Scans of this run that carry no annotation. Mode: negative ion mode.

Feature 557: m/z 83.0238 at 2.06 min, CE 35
66.9580 (26), 83.0238 (100)

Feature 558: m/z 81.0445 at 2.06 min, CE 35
64.0181 (6), 65.0133 (20), 81.0446 (100)

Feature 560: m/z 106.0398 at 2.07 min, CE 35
59.9952 (1), 61.0007 (1), 64.0181 (11), 65.0133 (15), 72.8777 (1), 106.0399 (100)

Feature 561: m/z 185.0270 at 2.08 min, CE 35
65.0133 (1), 79.9561 (9), 80.9638 (1), 87.0076 (1), 97.0646 (1), 108.0205 (1), 113.0196 (1), 121.0648 (7), 141.0910 (1), 170.0036 (1), 185.0271 (100)

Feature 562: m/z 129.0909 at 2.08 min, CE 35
65.0133 (3), 66.0743 (4), 66.9713 (4), 68.9132 (3), 71.9871 (4), 95.0384 (3), 129.0910 (100)

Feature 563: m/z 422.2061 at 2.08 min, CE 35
82.9529 (100)

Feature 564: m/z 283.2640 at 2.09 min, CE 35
283.2642 (100)

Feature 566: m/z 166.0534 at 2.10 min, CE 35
79.9561 (49), 80.9640 (3), 166.0535 (100)

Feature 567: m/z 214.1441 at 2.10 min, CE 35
63.9612 (7), 64.9690 (13), 65.9570 (49), 66.9648 (100), 92.0493 (30), 93.0334 (4), 93.9756 (2), 100.0757 (8), 101.0595 (3), 130.0863 (36), 136.0229 (5), 138.0386 (20), 142.0039 (3), 142.9964 (41), 146.0965 (42), 148.1122 (65), 150.1189 (6), 158.0075 (18), 170.1543 (28), 196.1531 (3), 214.1443 (68)

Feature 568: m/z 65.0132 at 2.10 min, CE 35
64.0055 (2), 64.9691 (1), 65.0133 (100)

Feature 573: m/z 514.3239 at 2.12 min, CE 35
61.9871 (100), 452.3325 (3)

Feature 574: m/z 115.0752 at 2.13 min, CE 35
53.9854 (1), 56.0353 (1), 71.0126 (1), 71.0490 (1), 73.0394 (2), 89.0133 (1), 97.9300 (2), 100.0975 (1), 108.0166 (1), 115.0753 (100)

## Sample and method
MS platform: Q Exactive
Method: HILIC negative mode DDA
Setting: Puget Sound seawater, 8 m depth, summer
Material: marine particulate matter on filter
Treatment: unamended control (no labelled homarine)
Time: 0 hours
Latitude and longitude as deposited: 48.15 N, 123.01 W
Dataset: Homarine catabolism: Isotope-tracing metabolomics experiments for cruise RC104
